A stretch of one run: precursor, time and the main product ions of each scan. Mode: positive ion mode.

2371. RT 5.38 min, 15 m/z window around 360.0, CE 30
93.037 999
91.058 244
95.086 241
75.027 220
109.101 188
323.275 184
107.053 179
69.071 174
81.070 170
57.071 141
55.055 128
83.086 126
67.055 121
355.071 110
71.086 110
123.117 106
97.102 101
121.101 87
93.070 87
105.070 84
107.086 77
119.086 73
285.009 66
266.982 64
353.269 60
111.117 59
97.065 58
339.273 58

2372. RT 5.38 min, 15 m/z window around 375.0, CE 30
91.058 999
268.263 548
355.070 383
93.037 377
285.009 303
95.086 233
73.048 193
57.071 186
109.101 181
75.027 176
81.071 156
356.072 150
69.071 144
95.016 126
97.101 124
83.086 113
67.055 110
123.117 110
268.978 107
363.309 96
371.101 94
80.949 91
369.319 90
89.060 89
269.265 84
71.086 81
357.068 79
55.055 74

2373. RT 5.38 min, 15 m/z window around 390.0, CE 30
149.023 999
197.201 396
69.071 333
81.071 261
377.354 246
57.071 242
95.086 218
71.086 214
93.037 210
109.101 204
83.086 147
167.034 142
107.086 125
67.055 120
55.055 119
167.055 114
105.070 103
121.101 101
97.101 94
123.117 90
93.070 89
385.334 87
150.027 83
137.132 80
123.080 80
97.065 77
91.755 75
111.117 73

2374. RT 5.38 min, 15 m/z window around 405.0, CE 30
95.086 999
81.070 757
57.071 722
109.101 709
93.037 605
67.055 521
83.086 513
69.071 501
123.117 482
129.018 472
71.086 471
89.060 458
55.055 449
80.948 423
107.086 418
191.118 396
91.761 366
169.035 355
123.081 343
171.014 339
149.023 338
91.055 331
105.070 321
85.065 314
83.050 295
82.945 287
121.101 269
51.941 265

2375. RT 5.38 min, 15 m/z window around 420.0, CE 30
71.086 999
149.023 991
119.086 810
85.102 534
57.071 532
127.148 207
69.071 205
93.037 201
81.070 194
95.086 142
109.101 122
419.313 120
83.086 111
150.027 100
80.948 96
55.055 92
97.101 91
123.117 89
125.097 87
120.089 85
91.055 84
105.070 80
123.080 71
93.070 64
101.060 61
67.055 60
107.052 60
293.174 59

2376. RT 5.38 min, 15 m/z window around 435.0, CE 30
90.977 999
226.951 664
91.058 535
57.071 531
69.070 524
105.070 519
95.086 420
158.964 413
109.102 356
98.984 348
107.086 339
93.070 339
83.086 333
80.948 317
93.037 314
81.071 306
89.060 292
121.102 245
133.086 243
75.027 241
55.055 233
71.086 233
85.065 218
79.055 208
325.101 204
167.056 198
97.101 188
55.935 187

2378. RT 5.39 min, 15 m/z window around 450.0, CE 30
91.058 999
149.023 653
428.133 500
445.162 426
57.071 402
359.028 397
95.086 342
69.071 315
429.090 284
93.037 254
167.055 226
80.948 200
443.240 199
73.047 193
109.101 190
105.070 182
71.086 173
55.055 172
336.804 164
107.086 163
444.240 153
67.055 149
89.060 146
97.065 136
167.034 126
75.027 125
83.050 121
83.086 120

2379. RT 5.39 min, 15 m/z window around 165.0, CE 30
132.959 999
163.039 957
104.964 833
122.974 725
89.071 686
109.065 675
90.948 670
123.080 638
81.070 616
107.086 590
72.045 523
163.111 495
84.960 440
119.951 426
158.154 418
93.070 418
95.049 417
72.938 402
150.969 387
51.941 383
83.086 377
69.071 374
95.086 362
109.101 332
121.101 313
108.959 284
161.096 282
93.037 261

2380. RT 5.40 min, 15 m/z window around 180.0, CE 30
159.013 999
57.034 906
132.959 769
105.034 711
123.081 708
149.023 691
150.951 662
95.086 631
163.977 553
51.941 531
81.070 508
121.101 492
119.951 488
152.966 479
177.956 472
93.070 456
173.078 446
179.106 433
134.956 432
168.962 389
83.086 381
107.086 375
109.101 373
102.948 366
67.936 347
119.086 344
116.966 341
69.071 325

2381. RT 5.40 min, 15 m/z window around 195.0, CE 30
194.117 999
74.097 952
69.071 879
95.086 688
135.044 671
57.071 576
81.070 554
89.060 464
83.086 456
111.117 453
107.086 432
95.050 413
121.101 399
55.055 388
167.070 383
67.055 376
100.076 370
109.101 366
195.174 351
93.070 333
139.112 320
119.086 305
71.050 299
123.081 292
109.065 285
135.117 284
79.055 243
191.143 238

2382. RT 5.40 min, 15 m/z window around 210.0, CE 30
121.101 999
149.132 954
205.195 928
109.101 681
81.070 647
95.086 634
107.086 614
135.117 537
93.070 514
69.071 355
123.117 274
149.023 209
141.000 208
83.086 204
55.055 194
57.071 186
97.102 160
206.199 154
150.136 152
67.055 143
71.050 141
79.055 137
158.027 118
163.148 109
95.050 105
122.104 103
209.153 92
111.117 87

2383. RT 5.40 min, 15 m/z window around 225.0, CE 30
225.043 999
224.128 773
90.977 574
93.070 452
165.054 337
141.000 278
95.050 267
58.066 250
57.071 241
81.070 232
222.112 217
95.086 216
69.071 197
219.047 179
121.065 165
67.055 164
121.101 161
109.101 161
223.063 150
83.086 142
119.049 140
107.086 138
79.055 136
55.055 125
53.039 124
133.101 119
84.960 118
91.054 117

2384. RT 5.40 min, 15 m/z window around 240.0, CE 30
58.066 999
81.070 475
57.071 472
123.117 384
95.086 312
235.169 296
237.079 280
226.894 253
69.071 235
83.086 219
109.102 205
67.055 182
107.086 173
237.148 154
93.037 142
121.101 140
135.080 133
135.117 128
218.868 126
209.117 122
93.070 117
55.055 116
97.102 115
239.070 115
89.060 114
71.086 100
79.055 88
237.220 88

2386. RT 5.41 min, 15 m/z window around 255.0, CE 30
81.070 999
57.071 995
95.086 933
69.071 808
209.117 645
109.101 538
67.055 470
83.086 456
98.984 442
93.037 426
51.941 404
55.055 398
71.086 392
218.869 373
123.117 364
121.101 355
97.101 349
93.070 339
107.086 332
251.127 322
135.117 321
249.185 320
85.102 271
123.081 244
71.050 224
85.065 214
133.101 211
97.065 210

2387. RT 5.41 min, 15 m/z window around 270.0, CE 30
57.071 999
95.086 688
81.070 613
218.868 603
109.101 593
69.071 512
71.086 500
83.086 473
93.037 415
67.055 359
88.076 304
51.941 304
135.117 287
97.102 283
121.102 272
85.102 272
93.070 270
55.055 256
123.117 240
107.086 239
265.253 197
219.873 194
220.884 180
149.133 180
106.086 178
119.086 175
97.065 164
79.055 162

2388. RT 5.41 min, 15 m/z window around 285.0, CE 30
95.086 999
81.070 965
283.263 843
57.071 761
69.071 748
67.055 543
83.086 530
109.101 509
55.055 465
218.868 444
71.086 417
149.023 390
97.101 375
121.101 320
71.050 317
135.117 310
93.037 284
107.086 282
220.884 248
123.117 243
89.060 235
97.065 224
93.070 224
51.941 207
85.102 193
208.882 192
282.221 178
88.076 173

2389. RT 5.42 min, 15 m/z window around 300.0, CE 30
299.062 999
93.037 597
57.071 513
95.086 467
109.102 418
218.868 390
69.071 376
81.071 375
83.086 326
300.062 298
71.086 289
67.055 287
283.030 265
93.070 261
107.086 247
121.101 215
299.111 186
55.055 174
279.232 170
97.102 167
105.070 154
123.117 151
293.173 148
85.102 147
133.101 146
149.023 140
266.999 139
119.086 137

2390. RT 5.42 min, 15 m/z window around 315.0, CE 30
209.117 999
93.037 872
237.112 804
57.071 696
95.086 577
69.071 572
81.070 526
109.101 496
83.086 446
309.204 373
77.042 368
97.102 353
91.058 346
255.122 340
123.117 300
75.027 291
311.185 285
67.055 279
71.086 261
121.101 245
55.055 241
313.273 201
111.117 198
218.868 189
311.293 184
107.086 175
153.055 166
299.258 161

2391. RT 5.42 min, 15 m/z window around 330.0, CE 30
93.037 999
325.292 390
75.027 296
326.294 138
95.016 64
94.036 46
95.086 44
95.034 40
109.101 39
98.985 38
81.070 35
69.071 29
57.071 26
67.055 25
111.048 25
77.042 24
327.296 22
115.057 21

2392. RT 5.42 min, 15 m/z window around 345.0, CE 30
93.037 999
329.323 495
91.058 371
77.042 325
75.027 234
330.326 146
323.276 123
105.073 118
61.011 100
69.071 93
57.071 89
79.022 88
81.070 86
97.102 85
339.272 85
83.086 84
95.086 76
341.285 72
67.055 65
71.086 63
73.047 60
59.032 59
58.066 58
109.101 57
343.338 55
55.055 53
94.036 50
95.016 49

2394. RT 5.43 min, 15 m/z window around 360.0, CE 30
93.037 999
95.086 276
75.027 231
109.101 224
69.070 224
107.053 208
81.070 204
91.058 203
323.277 188
57.071 170
83.086 157
67.055 125
55.055 116
121.101 113
149.023 112
71.086 108
355.304 96
123.117 94
339.272 94
107.086 93
93.070 86
95.016 85
355.070 83
324.280 82
97.102 80
97.065 70
105.070 69
266.982 69

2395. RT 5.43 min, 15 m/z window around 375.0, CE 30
91.058 999
93.037 602
355.070 449
268.263 426
109.101 277
285.009 255
95.086 239
75.027 236
57.071 228
69.071 224
81.070 219
73.047 176
356.072 172
95.016 154
67.055 153
105.070 153
83.086 145
369.319 142
121.101 142
55.055 139
363.308 124
71.086 119
71.050 115
80.949 115
93.070 114
123.117 112
97.065 103
123.081 102

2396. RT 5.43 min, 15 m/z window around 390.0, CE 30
149.023 999
197.201 336
95.086 318
57.071 272
69.071 253
93.037 243
71.086 242
109.101 231
81.071 226
377.352 204
83.086 200
167.034 156
121.102 155
107.086 151
123.117 136
169.035 127
167.055 120
55.055 117
89.060 117
123.081 115
93.070 114
198.186 99
105.070 93
150.027 91
371.228 90
107.053 89
135.117 84
111.117 80

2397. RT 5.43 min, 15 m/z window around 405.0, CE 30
109.102 999
57.071 923
69.071 917
95.086 849
71.086 836
93.037 788
81.070 781
149.024 687
80.949 662
83.086 480
107.086 447
169.035 437
75.027 421
123.117 411
401.230 407
111.045 407
399.213 403
67.055 394
191.118 391
133.085 371
121.101 357
97.065 349
147.065 339
135.116 331
55.055 325
111.080 320
105.070 317
101.060 311

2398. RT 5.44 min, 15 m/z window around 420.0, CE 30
71.086 999
149.023 965
119.086 776
57.071 573
85.102 490
93.037 315
127.148 216
81.070 181
95.086 175
105.070 157
109.102 144
171.014 138
69.071 97
67.055 96
89.060 92
97.102 92
150.027 90
167.034 88
83.086 87
293.175 86
107.086 80
185.030 79
121.101 65
80.948 65
86.105 61
55.055 61
72.089 59
79.055 58

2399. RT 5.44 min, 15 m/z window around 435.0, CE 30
95.086 999
57.071 988
89.060 923
105.070 900
109.101 784
93.037 783
69.070 751
81.070 750
71.086 722
226.952 640
98.984 583
107.086 513
90.977 501
171.014 446
158.964 422
185.029 418
133.085 403
91.058 396
80.948 382
83.086 376
381.164 363
97.102 344
67.055 341
149.023 336
97.065 335
55.055 321
111.081 310
95.016 301

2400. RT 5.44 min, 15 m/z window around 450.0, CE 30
149.023 999
428.133 983
91.058 947
445.159 691
57.071 608
93.037 510
89.060 407
109.101 398
81.070 397
95.086 364
80.948 340
167.055 332
71.086 287
429.088 278
93.070 260
69.070 256
83.086 248
105.070 246
55.055 243
64.978 242
85.102 201
154.050 199
74.097 197
123.117 188
107.085 180
444.244 179
163.148 169
167.034 169

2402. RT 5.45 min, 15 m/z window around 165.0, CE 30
163.039 999
132.959 837
122.974 737
104.964 702
90.948 667
109.065 664
123.081 619
81.070 564
89.071 559
107.086 547
72.045 440
163.112 426
119.951 422
72.938 419
150.969 385
84.960 377
95.086 366
95.050 355
83.086 350
158.154 348
93.070 336
149.023 332
69.071 312
51.941 312
161.096 285
67.936 264
153.091 263
55.055 260

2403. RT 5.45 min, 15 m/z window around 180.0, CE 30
57.034 999
159.013 903
132.959 754
149.023 738
123.080 712
105.034 697
163.977 638
150.951 631
95.086 605
81.070 596
119.951 516
51.941 482
93.070 431
107.086 422
121.101 409
177.957 399
152.967 394
69.071 382
134.956 378
83.086 376
109.101 369
173.079 366
179.106 354
116.966 348
102.949 347
67.055 347
119.086 341
79.022 339

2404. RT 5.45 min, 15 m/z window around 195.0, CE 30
194.117 999
74.097 956
69.071 919
95.086 777
81.070 665
135.044 641
57.071 601
121.101 521
89.060 518
109.101 445
83.086 435
139.112 434
95.050 426
55.055 416
111.117 415
107.086 411
93.070 369
135.117 362
167.070 351
195.174 328
119.086 318
67.055 318
123.080 309
133.101 306
105.070 297
109.065 290
79.055 289
191.142 271

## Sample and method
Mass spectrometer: Thermo Q Exactive Orbitrap
Material: small molecule standard mixes
Method: positive ion mode, C18 reversed phase
Run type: standard
Run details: pulldowngroup: standards; sample source: standards (STD); chromatography: Reversed phase; Thermo Hypersil GOLD aQ C18 (100 x 2.1mm,1.9um)
Title: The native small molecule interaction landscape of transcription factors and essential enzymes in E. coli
